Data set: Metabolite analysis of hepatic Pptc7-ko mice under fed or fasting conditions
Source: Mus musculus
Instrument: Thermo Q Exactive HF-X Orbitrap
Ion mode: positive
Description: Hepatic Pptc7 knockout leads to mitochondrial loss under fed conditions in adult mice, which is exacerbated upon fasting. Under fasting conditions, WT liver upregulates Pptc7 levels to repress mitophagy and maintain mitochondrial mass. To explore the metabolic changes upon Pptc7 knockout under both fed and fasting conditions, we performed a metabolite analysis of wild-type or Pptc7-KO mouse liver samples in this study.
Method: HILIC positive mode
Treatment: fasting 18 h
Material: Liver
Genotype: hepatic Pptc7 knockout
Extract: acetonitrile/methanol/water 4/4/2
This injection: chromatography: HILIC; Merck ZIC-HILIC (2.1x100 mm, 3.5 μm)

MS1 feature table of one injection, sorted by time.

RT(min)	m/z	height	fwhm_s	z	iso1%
23.25	123.056	1.1e6	13	-	-
23.25	256.263	4.7e5	49	-	-
23.25	109.064	4.0e5	18	-	-
23.26	156.077	2.1e6	17	-	-
23.26	165.077	1.5e6	21	-	-
23.26	130.050	1.5e6	55	-	-
23.26	126.094	9.6e5	5	-	-
23.27	138.102	1.2e6	24	-	-
23.28	137.059	2.2e5	10	-	-
23.29	164.101	1.2e6	21	-	-
23.30	123.749	6.7e5	3	-	-
23.30	124.112	5.5e5	7	-	-
23.32	126.094	1.1e6	4	-	-
23.32	162.090	8.2e5	27	-	-
23.32	140.077	6.0e5	19	-	-
23.32	124.428	3.5e5	5	-	-
23.33	123.385	2.5e5	10	-	-
23.35	138.098	6.6e5	24	-	-
23.35	126.087	3.3e5	28	-	-
23.35	283.263	2.4e5	22	-	-
23.36	124.426	9.8e5	2	-	-
23.36	141.085	5.8e5	13	-	-
23.36	176.093	3.1e5	13	-	-
23.37	108.056	1.5e6	29	-	-
23.37	150.066	7.4e5	11	-	-
23.37	83.050	7.3e5	18	-	-
23.37	136.076	3.5e5	9	-	-
23.37	122.059	3.0e5	11	-	-
23.37	179.112	2.2e5	30	-	-
23.38	68.050	2.9e6	11	-	-
23.39	95.061	2.7e6	3	-	-
23.39	97.076	2.4e6	2	-	-
23.39	160.074	9.0e5	3	-	-
23.39	150.102	6.4e5	7	-	-
23.39	147.066	6.2e5	6	-	-
23.39	137.090	2.9e5	17	-	-
23.39	127.087	2.5e5	3	-	-
23.40	169.072	6.2e5	20	-	-
23.40	106.040	6.2e5	5	-	-
23.40	164.118	2.7e5	19	-	-
